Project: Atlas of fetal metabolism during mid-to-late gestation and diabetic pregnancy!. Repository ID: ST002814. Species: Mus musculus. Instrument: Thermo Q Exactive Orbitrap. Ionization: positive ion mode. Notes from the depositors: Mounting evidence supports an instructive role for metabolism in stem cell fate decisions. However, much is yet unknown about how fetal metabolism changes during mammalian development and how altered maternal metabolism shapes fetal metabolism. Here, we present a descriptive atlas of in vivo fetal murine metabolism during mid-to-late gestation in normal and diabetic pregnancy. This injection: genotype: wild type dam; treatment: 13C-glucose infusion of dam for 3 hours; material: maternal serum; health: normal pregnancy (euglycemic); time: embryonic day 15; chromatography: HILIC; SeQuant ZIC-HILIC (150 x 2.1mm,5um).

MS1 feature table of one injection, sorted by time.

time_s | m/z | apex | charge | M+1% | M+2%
474 | 515.036 | 3.2e5 | 2 | 42 | -
474 | 393.045 | 3.0e5 | - | - | -
474 | 71.678 | 2.9e5 | - | - | -
474 | 857.100 | 2.5e5 | 2 | 76 | -
474 | 623.134 | 2.3e5 | - | - | -
474 | 332.116 | 1.9e5 | - | - | -
474 | 669.070 | 1.9e5 | - | - | -
474 | 246.539 | 1.8e5 | - | - | -
474 | 314.919 | 1.8e5 | - | - | -
474 | 507.050 | 1.8e5 | 2 | 55 | -
474 | 449.002 | 1.8e5 | - | - | -
474 | 125.985 | 1.7e5 | - | - | -
474 | 359.023 | 1.7e5 | - | - | -
474 | 645.604 | 1.6e5 | - | - | -
474 | 315.048 | 1.6e5 | - | - | -
474 | 983.127 | 1.6e5 | - | - | -
474 | 353.048 | 1.5e5 | - | - | -
474 | 315.130 | 1.5e5 | - | - | -
474 | 315.006 | 1.5e5 | - | - | -
474 | 114.055 | 1.3e5 | - | - | -
474 | 299.304 | 1.0e5 | - | - | -
474 | 672.068 | 9.7e4 | - | - | -
474 | 128.001 | 9.7e4 | - | - | -
474 | 81.996 | 8.0e4 | - | - | -
474 | 165.268 | 8.0e4 | - | - | -
474 | 812.119 | 7.9e4 | - | - | -
474 | 71.789 | 7.8e4 | - | - | -
474 | 219.174 | 5.7e4 | - | - | -
474 | 83.011 | 5.2e4 | - | - | -
477 | 293.031 | 3.8e5 | - | - | -
477 | 828.094 | 3.5e5 | - | - | -
477 | 629.125 | 2.7e5 | 1 | 62 | -
477 | 247.092 | 2.6e5 | - | - | -
477 | 328.081 | 2.5e5 | - | - | -
477 | 226.026 | 2.4e5 | - | - | -
477 | 294.154 | 2.2e5 | - | - | -
477 | 348.070 | 1.8e5 | - | - | -
477 | 410.017 | 1.7e5 | - | - | -
477 | 372.147 | 1.4e5 | - | - | -
477 | 867.041 | 1.3e5 | - | - | -
477 | 372.263 | 9.7e4 | - | - | -
477 | 310.070 | 9.2e4 | - | - | -
477 | 140.000 | 8.6e4 | - | - | -
477 | 146.043 | 8.4e4 | - | - | -
477 | 683.060 | 8.2e4 | - | - | -
477 | 158.011 | 8.0e4 | - | - | -
477 | 73.896 | 7.2e4 | - | - | -
480 | 414.050 | 2.7e5 | - | - | -
480 | 580.069 | 2.6e5 | - | - | -
480 | 414.551 | 2.3e5 | - | - | -
480 | 579.068 | 1.6e5 | 2 | 80 | -
480 | 315.086 | 1.1e5 | - | - | -
480 | 509.044 | 1.1e5 | - | - | -
480 | 420.108 | 1.1e5 | - | - | -
480 | 510.044 | 9.5e4 | - | - | -
480 | 116.107 | 7.3e4 | - | - | -
480 | 70.065 | 6.0e4 | - | - | -
480 | 207.159 | 4.3e4 | - | - | -
483 | 76.040 | 3.7e5 | - | - | -
483 | 685.047 | 3.0e5 | - | - | -
483 | 249.108 | 1.8e5 | - | - | -
483 | 687.044 | 1.6e5 | - | - | -
483 | 222.079 | 1.6e5 | - | - | -
483 | 508.045 | 1.6e5 | - | - | -
483 | 150.067 | 1.3e5 | - | - | -
483 | 478.097 | 8.6e4 | - | - | -
483 | 175.071 | 8.4e4 | - | - | -
483 | 135.066 | 4.7e4 | - | - | -
486 | 506.139 | 2.5e5 | - | - | -
486 | 175.107 | 2.5e5 | - | - | -
486 | 176.128 | 1.7e5 | - | - | -
486 | 176.076 | 1.4e5 | - | - | -
486 | 164.091 | 1.1e5 | - | - | -
486 | 217.107 | 5.4e4 | - | - | -
490 | 179.113 | 3.9e5 | 1 | 20 | -
490 | 177.100 | 2.3e5 | - | - | -
490 | 168.043 | 2.1e5 | - | - | -
490 | 113.071 | 1.7e5 | - | - | -
490 | 161.083 | 1.6e5 | - | - | -
490 | 384.113 | 1.1e5 | - | - | -
490 | 162.086 | 6.8e4 | - | - | -
490 | 158.044 | 6.1e4 | - | - | -
490 | 468.193 | 5.6e4 | - | - | -
490 | 617.178 | 5.1e4 | - | - | -
493 | 176.164 | 1.3e5 | - | - | -
493 | 176.097 | 1.2e5 | - | - | -
493 | 256.165 | 1.1e5 | - | - | -
493 | 144.065 | 9.6e4 | - | - | -
493 | 298.051 | 3.1e4 | - | - | -
496 | 317.055 | 3.3e5 | 1 | 10 | -
496 | 363.035 | 1.4e5 | - | - | -
496 | 689.042 | 1.3e5 | - | - | -
496 | 334.082 | 1.1e5 | - | - | -
496 | 400.243 | 8.8e4 | - | - | -
496 | 673.064 | 8.6e4 | 2 | 58 | -
496 | 686.050 | 8.1e4 | - | - | -
496 | 146.980 | 7.8e4 | - | - | -
496 | 684.047 | 6.5e4 | - | - | -
496 | 504.185 | 6.4e4 | - | - | -
496 | 238.092 | 5.7e4 | - | - | -
496 | 256.263 | 5.5e4 | - | - | -
496 | 351.108 | 4.7e4 | - | - | -
496 | 315.225 | 4.3e4 | - | - | -
496 | 180.044 | 4.2e4 | - | - | -
496 | 314.927 | 3.4e4 | - | - | -
496 | 160.097 | 3.3e4 | - | - | -
499 | 354.011 | 3.3e5 | - | - | -
499 | 144.982 | 1.1e5 | - | - | -
499 | 255.047 | 1.1e5 | - | - | -
499 | 88.112 | 7.9e4 | - | - | -
499 | 212.011 | 6.7e4 | - | - | -
499 | 471.005 | 5.9e4 | - | - | -
499 | 838.084 | 5.5e4 | 1 | 82 | 95
499 | 286.103 | 4.0e4 | - | - | -
499 | 234.077 | 3.7e4 | - | - | -
499 | 110.071 | 3.6e4 | - | - | -
499 | 327.008 | 3.1e4 | - | - | -
499 | 188.128 | 3.1e4 | - | - | -
502 | 239.138 | 3.6e5 | - | - | -
502 | 173.021 | 3.6e5 | - | - | -
502 | 145.049 | 1.0e5 | - | - | -
502 | 122.027 | 9.6e4 | - | - | -
502 | 164.067 | 8.2e4 | - | - | -
502 | 315.140 | 5.6e4 | - | - | -
502 | 134.081 | 4.6e4 | - | - | -
502 | 212.052 | 3.9e4 | - | - | -
502 | 124.097 | 3.4e4 | - | - | -
502 | 257.149 | 3.3e4 | - | - | -
502 | 163.060 | 3.3e4 | - | - | -
502 | 154.044 | 2.5e4 | - | - | -
505 | 277.122 | 3.5e5 | - | - | -
505 | 278.125 | 2.5e5 | - | - | -
505 | 212.061 | 1.2e5 | - | - | -
505 | 279.128 | 1.1e5 | - | - | -
505 | 212.177 | 8.6e4 | - | - | -
505 | 205.082 | 7.2e4 | - | - | -
505 | 503.058 | 6.9e4 | - | - | -
505 | 213.094 | 6.7e4 | - | - | -
505 | 241.154 | 5.7e4 | - | - | -
505 | 383.216 | 5.4e4 | - | - | -
505 | 172.071 | 4.5e4 | - | - | -
505 | 315.094 | 3.4e4 | - | - | -
505 | 195.088 | 2.8e4 | - | - | -
508 | 680.052 | 2.6e5 | 1 | 44 | -
508 | 670.567 | 8.7e4 | 2 | 81 | -
508 | 505.048 | 8.0e4 | - | - | -
508 | 146.027 | 6.5e4 | - | - | -
508 | 305.144 | 6.4e4 | - | - | -
508 | 835.586 | 6.2e4 | 2 | 87 | -
508 | 670.068 | 5.9e4 | - | - | -
508 | 315.017 | 5.4e4 | - | - | -
511 | 195.042 | 1.9e5 | - | - | -
511 | 679.053 | 1.8e5 | - | - | -
511 | 168.029 | 1.1e5 | - | - | -
511 | 212.013 | 9.7e4 | - | - | -
511 | 505.549 | 9.3e4 | - | - | -
511 | 523.071 | 7.7e4 | - | - | -
511 | 314.932 | 4.4e4 | - | - | -
511 | 166.143 | 4.0e4 | - | - | -
511 | 835.085 | 3.3e4 | - | - | -
514 | 126.103 | 3.2e5 | - | - | -
514 | 293.134 | 2.2e5 | - | - | -
514 | 176.066 | 1.8e5 | - | - | -
514 | 571.067 | 1.5e5 | - | - | -
514 | 212.043 | 6.9e4 | - | - | -
514 | 231.097 | 6.0e4 | - | - | -
514 | 88.039 | 5.9e4 | - | - | -
514 | 109.076 | 5.2e4 | - | - | -
514 | 369.000 | 4.4e4 | - | - | -
517 | 371.186 | 1.1e5 | - | - | -
517 | 235.092 | 8.1e4 | - | - | -
517 | 541.081 | 5.9e4 | - | - | -
517 | 234.133 | 5.7e4 | - | - | -
520 | 449.070 | 3.7e5 | 1 | 34 | -
523 | 371.074 | 1.3e5 | - | - | -
523 | 192.050 | 1.3e5 | - | - | -
523 | 400.144 | 1.0e5 | - | - | -
523 | 136.021 | 7.5e4 | - | - | -
523 | 685.198 | 7.3e4 | - | - | -
523 | 983.126 | 6.7e4 | - | - | -
526 | 166.026 | 1.6e5 | - | - | -
526 | 142.026 | 1.5e5 | - | - | -
526 | 348.070 | 1.5e5 | - | - | -
526 | 331.088 | 1.2e5 | - | - | -
526 | 515.036 | 1.1e5 | - | - | -
526 | 857.098 | 1.1e5 | - | - | -
526 | 342.028 | 8.6e4 | - | - | -
526 | 430.991 | 7.6e4 | - | - | -
526 | 132.060 | 6.2e4 | - | - | -
529 | 498.058 | 4.0e5 | 2 | 35 | -
529 | 991.118 | 3.4e5 | 1 | 41 | -
529 | 376.063 | 3.1e5 | - | - | -
529 | 175.031 | 2.9e5 | - | - | -
529 | 346.009 | 2.8e5 | - | - | -
529 | 82.760 | 2.8e5 | - | - | -
529 | 139.018 | 2.5e5 | - | - | -
529 | 818.110 | 2.2e5 | 2 | 87 | -
529 | 477.065 | 2.0e5 | - | - | -
529 | 294.159 | 1.7e5 | - | - | -
529 | 370.531 | 1.6e5 | - | - | -
